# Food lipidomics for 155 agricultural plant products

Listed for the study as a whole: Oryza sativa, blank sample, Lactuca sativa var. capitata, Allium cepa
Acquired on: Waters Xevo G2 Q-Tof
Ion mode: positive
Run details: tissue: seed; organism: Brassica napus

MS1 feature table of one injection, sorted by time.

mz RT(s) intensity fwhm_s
678.5708 252 3.6e2 9
816.6072 253 1.4e3 7
816.6396 253 1.1e3 6
371.3161 253 9.3e2 10
474.4126 254 1.2e3 7
798.5564 254 5.8e2 6
746.5556 256 1.2e3 11
785.0263 257 5.8e2 6
151.1010 257 5.6e2 7
103.1133 257 4.4e2 7
738.5005 258 1.8e3 5
790.5866 258 1.4e3 7
892.4962 258 1.2e3 6
797.5897 258 8.8e2 6
891.4772 258 6.6e2 5
824.5439 258 4.5e2 6
199.1655 258 4.3e2 14
384.3441 258 3.7e2 13
129.1029 260 1.1e3 22
904.5281 260 1.1e3 5
228.1959 261 1.4e3 18
706.5398 261 1.4e3 6
605.5025 261 1.4e3 7
103.1097 261 7.3e2 14
986.6829 261 4.6e2 4
399.3478 263 1.5e3 34
745.5406 263 1.2e3 7
444.4028 263 6.4e2 15
734.5631 264 1.6e3 6
882.6053 264 1.3e3 7
251.1777 264 1.0e3 12
125.9325 264 3.2e2 10
477.3638 265 5.0e2 9
635.4677 265 4.7e2 6
400.3422 265 4.1e2 16
434.3277 265 3.6e2 15
814.5495 267 9.1e2 7
103.1133 267 7.6e2 20
909.6223 267 6.9e2 5
449.3419 267 5.8e2 12
421.3206 267 5.3e2 5
774.6046 269 1.9e3 9
818.6310 269 1.6e3 12
279.1604 269 1.6e3 29
764.6015 269 7.2e2 9
258.1126 269 4.0e2 15
427.3793 270 1.7e3 16
774.5915 270 1.7e3 7
881.5367 270 7.6e2 3
309.2323 270 4.2e2 5
837.6124 271 9.4e2 5
862.5658 271 5.2e2 6
171.1356 271 3.9e2 4
193.1432 272 8.1e2 6
149.0267 272 6.7e2 8
163.1330 272 3.5e2 22
824.5484 273 1.6e3 7
893.5007 273 9.2e2 7
428.3958 273 8.4e2 4
788.4542 273 5.7e2 5
504.3199 273 3.5e2 9
814.6416 274 1.8e3 4
840.5969 274 1.6e3 9
536.1675 274 1.6e3 4
906.5521 274 1.1e3 8
797.5842 274 8.4e2 5
537.1613 274 8.1e2 4
786.8048 274 5.4e2 9
907.5453 276 3.6e2 10
740.5140 276 1.1e3 4
866.5305 276 7.8e2 6
199.1690 276 4.7e2 23
384.3421 276 4.2e2 13
139.0461 277 6.3e2 19
393.2887 277 5.4e2 9
611.4570 277 4.4e2 7
455.4077 277 3.6e2 4
892.5271 278 6.1e2 7
608.5166 278 5.7e2 7
942.7352 279 4.8e2 7
944.7520 279 4.0e2 7
704.5798 279 3.6e2 9
801.6447 280 7.2e2 4
706.5907 280 5.0e2 8
267.1430 280 4.3e2 15
834.5996 282 1.9e3 7
638.4870 282 1.5e3 9
228.1954 282 1.5e3 10
774.6038 282 1.2e3 7
146.9821 282 6.3e2 17
721.3949 282 5.9e2 7
237.1852 282 4.3e2 7
646.5388 283 1.2e3 11
428.3854 283 6.9e2 13
187.1257 283 3.8e2 15
418.2427 284 4.8e2 13
226.1816 284 4.3e2 15
228.1990 285 1.3e3 6
782.5772 285 8.2e2 4
674.5714 285 7.6e2 7
632.4464 285 5.0e2 4
654.4602 285 4.7e2 11
117.0913 285 4.2e2 13
193.1458 286 8.7e2 12
597.4884 286 8.6e2 6
371.3073 286 4.6e2 10
846.6819 286 4.2e2 5
723.4054 286 3.1e2 4
615.5025 286 1.4e3 8
772.5911 286 6.1e2 8
540.5346 286 4.8e2 7
762.5913 286 3.7e2 8
102.0907 286 3.5e2 7
680.5926 286 3.2e2 6
673.5459 287 1.5e3 9
793.5467 287 1.0e3 6
371.3205 287 9.5e2 8
761.6078 287 4.4e2 7
130.0506 287 4.1e2 13
672.5291 288 6.2e2 5
114.0911 288 5.5e2 14
267.1484 288 4.3e2 7
151.0941 289 8.0e2 12
103.1156 289 6.0e2 8
785.6083 289 4.5e2 8
427.3762 290 1.8e3 37
559.5156 290 1.1e3 6
670.6426 290 9.6e2 4
842.6090 290 8.7e2 8
582.5130 290 7.0e2 6
936.6406 290 6.0e2 6
444.4042 290 6.0e2 16
582.5917 290 5.4e2 4
139.0419 290 3.8e2 6
103.1073 290 3.4e2 9
416.3751 290 3.3e2 5
922.6988 290 3.1e2 7
842.5907 291 1.1e3 13
146.9786 291 8.9e2 5
680.5800 291 4.8e2 4
103.1115 291 4.8e2 10
393.2897 291 4.5e2 13
163.1343 292 5.9e2 12
686.5587 293 5.8e2 9
918.7357 293 5.6e2 5
119.0892 293 4.1e2 4
399.3397 293 1.2e3 8
139.0479 293 5.9e2 14
759.5732 293 3.6e2 10
149.0249 294 1.6e3 13
708.6138 294 1.3e3 5
843.6259 294 5.3e2 9
709.6073 294 4.0e2 12
418.2456 294 3.8e2 2
172.1490 294 3.2e2 6
776.6176 295 1.3e3 4
787.6161 295 1.2e3 8
711.5467 295 9.0e2 11
338.3392 295 8.5e2 7
747.6265 295 6.9e2 8
102.0932 295 6.5e2 3
686.5430 295 6.0e2 7
279.1586 295 1.1e3 30
629.4536 295 6.8e2 4
400.3504 295 5.7e2 9
372.3190 295 3.2e2 9
613.4774 296 1.4e3 4
622.5382 296 5.1e2 13
251.1860 297 1.4e3 40
689.5683 297 5.8e2 8
944.7489 297 5.6e2 8
450.3497 297 3.9e2 7
791.6346 297 3.3e2 7
625.5456 297 3.1e2 9
836.6105 298 9.3e2 6
864.5735 298 5.5e2 7
848.6797 298 4.6e2 5
690.5815 298 4.5e2 11
785.5969 298 3.8e2 11
217.1087 298 3.3e2 5
864.6506 299 1.7e3 6
193.1425 299 9.5e2 15
449.3363 299 8.9e2 9
671.5605 299 7.9e2 6
166.9612 299 3.3e2 8
657.4666 300 6.8e2 9
747.5845 300 6.6e2 7
746.5615 300 6.1e2 8
635.4677 300 6.1e2 4
504.3103 300 4.5e2 8
610.5197 300 4.3e2 6
420.3206 301 2.0e3 7
119.0904 301 6.5e2 3
723.4124 301 6.4e2 10
725.4122 301 5.2e2 9
691.5524 301 4.9e2 7
608.4563 301 4.8e2 8
309.2260 301 4.6e2 3
751.6211 301 4.6e2 8
677.5823 301 3.3e2 10
704.5884 302 6.9e2 8
705.5884 302 6.0e2 10
418.2361 302 5.0e2 9
400.3361 302 4.0e2 9
167.0352 303 4.9e2 23
785.5796 303 4.3e2 7
656.4648 303 1.3e3 5
1014.7877 303 8.9e2 6
784.5606 303 7.9e2 11
662.5680 303 7.8e2 12
444.3993 303 6.3e2 9
433.3227 303 5.8e2 7
838.6269 303 5.4e2 6
691.5766 303 4.7e2 8
399.3460 304 1.6e3 21
611.1872 304 1.5e3 5
656.4758 304 1.4e3 8
623.5270 304 1.2e3 10
924.7292 304 7.5e2 8
589.5623 305 1.3e3 4
427.3814 305 1.3e3 13
700.5730 305 7.0e2 10
504.3217 305 6.6e2 7
674.5361 306 1.1e3 6
862.6280 306 7.5e2 7
421.3241 306 5.7e2 15
228.2029 306 5.0e2 7
664.5520 306 4.5e2 8
972.7839 306 3.5e2 7
661.5579 307 1.5e3 9
444.3958 307 4.7e2 4
441.3775 308 6.1e2 3
199.1703 308 4.2e2 7
280.1591 308 3.4e2 14
107.0702 308 3.3e2 10
760.5965 308 3.1e2 6
584.5225 309 1.4e3 7
665.5025 309 1.1e3 3
642.5598 309 5.1e2 4
444.4144 309 3.2e2 4
641.5406 309 1.2e3 7
585.5372 309 7.5e2 9
171.1560 309 6.1e2 6
847.6559 309 5.3e2 6
127.1124 309 3.6e2 3
971.7806 309 3.2e2 13
195.1243 310 5.6e2 14
149.0280 310 9.8e2 10
450.3522 310 5.8e2 11
820.5724 311 1.2e3 5
785.5801 311 3.7e2 5
393.2998 311 3.1e2 5
722.4904 312 1.4e3 7
371.3124 312 7.2e2 15
624.5591 312 5.9e2 12
433.3383 312 5.1e2 7
119.0922 312 3.6e2 8
923.6918 313 1.1e3 4
708.5157 313 8.8e2 6
685.4340 313 8.0e2 5
821.5956 313 5.7e2 9
787.5802 313 4.9e2 8
797.5692 313 4.6e2 4
736.5245 313 4.4e2 5
684.5721 313 4.2e2 11
327.0812 313 4.1e2 12
842.5798 314 1.1e3 5
787.5986 314 9.4e2 8
111.0908 314 5.8e2 8
970.7691 314 4.6e2 9
151.1049 314 4.5e2 6
166.9569 314 3.6e2 15
433.3280 314 3.3e2 6
631.4659 315 1.7e3 4
144.9826 315 1.2e3 13
309.2340 315 7.4e2 4
574.5381 315 4.6e2 9
898.6989 315 4.3e2 9
944.7267 315 3.8e2 8
193.1446 316 9.1e2 13
151.0936 316 8.0e2 10
293.1906 316 6.1e2 9
129.1029 317 1.5e3 52
652.5742 317 5.5e2 8
139.0428 317 3.5e2 15
156.1143 319 7.4e2 23
900.7360 319 7.2e2 7
593.5193 319 6.0e2 9
449.3331 319 5.7e2 16
753.6435 319 4.3e2 7
477.3617 319 4.3e2 9
686.5770 319 4.1e2 8
926.7360 320 1.6e3 8
587.5487 320 1.1e3 8
371.3211 320 8.2e2 5
207.1584 320 7.8e2 29
706.5962 320 7.0e2 5
727.4151 320 5.6e2 7
163.1302 320 4.0e2 7
693.5816 321 9.3e2 7
562.5102 321 5.8e2 6
972.7814 321 5.8e2 7
146.9825 321 5.7e2 12
724.6087 321 4.9e2 8
420.3166 322 1.8e3 25
714.5958 322 9.0e2 5
653.5771 322 5.3e2 6
707.5828 322 4.8e2 11
899.7177 322 3.7e2 15
157.1349 322 3.6e2 18
708.5922 323 3.9e2 11
787.5844 323 3.7e2 3
258.1188 323 3.7e2 6
625.5371 323 1.4e3 11
643.5095 323 1.3e3 5
816.6439 323 1.1e3 8
728.5950 323 6.7e2 7
692.5645 323 6.4e2 5
659.4797 323 5.5e2 8
920.7583 323 3.3e2 9
678.5629 324 1.4e3 6
586.5244 324 4.9e2 5
237.1652 324 3.6e2 4
680.6168 325 2.0e3 4
399.3421 325 1.6e3 7
814.6454 325 7.6e2 3
724.5959 325 7.2e2 8
338.3359 325 4.6e2 8
717.5797 325 4.2e2 6
706.6066 325 4.2e2 7
925.7017 325 4.1e2 8
244.1901 325 3.7e2 15
718.5866 325 3.3e2 8
728.4229 325 3.1e2 3
127.1098 326 3.6e2 9
251.1821 326 1.2e3 15
870.6940 326 6.8e2 6
327.0762 326 4.5e2 8
710.6257 326 4.3e2 5
427.3763 327 1.4e3 10
866.6587 327 8.5e2 13
1001.8290 327 4.3e2 6
676.5692 328 1.0e3 6
669.4159 328 1.0e3 6
167.0381 328 3.8e2 8
114.0960 328 3.8e2 8
924.7377 329 1.3e3 6
545.5055 329 1.1e3 5
925.7290 329 1.3e3 5
703.5991 329 1.3e3 7
683.5022 329 1.2e3 8
998.7921 329 5.5e2 4
1000.8078 329 4.4e2 3
586.5443 330 1.4e3 10
188.9506 330 1.1e3 5
684.4986 330 9.5e2 4
591.4976 330 5.4e2 4
164.9625 330 5.3e2 2
267.1479 330 4.1e2 5
922.7669 330 3.5e2 5
587.5342 331 6.5e2 3
778.6465 331 3.2e2 11
309.2287 331 5.1e2 10
841.6677 331 4.9e2 3
822.6080 331 4.7e2 2
843.6740 332 1.4e3 6
413.2614 332 6.7e2 3
614.5416 332 4.5e2 3
416.3722 332 4.4e2 6
156.1089 332 3.7e2 4
198.1609 332 3.5e2 6
903.7451 332 1.1e3 4
902.7410 332 1.1e3 3
167.0359 332 4.3e2 6
114.0914 332 4.2e2 4
139.0452 333 6.8e2 5
684.5119 333 5.1e2 5
685.2069 333 1.5e3 6
703.5895 333 1.3e3 5
646.5404 333 1.2e3 4
645.5367 333 1.2e3 7
683.5855 333 3.8e2 7
869.6699 334 9.9e2 5
171.1490 335 1.8e3 52
420.3214 335 1.6e3 6
627.5427 335 8.0e2 6
698.5987 335 5.2e2 5
123.9315 335 5.1e2 5
601.5456 335 5.0e2 8
786.5963 335 5.0e2 8
928.7298 335 4.4e2 9
261.1487 335 3.8e2 8
405.2635 335 3.8e2 7
615.5553 335 3.4e2 9
205.0853 335 3.2e2 9
228.1961 336 1.6e3 43
164.9567 336 5.9e2 5
199.1691 336 4.2e2 8
873.5285 337 4.8e2 4
237.1685 337 4.8e2 4
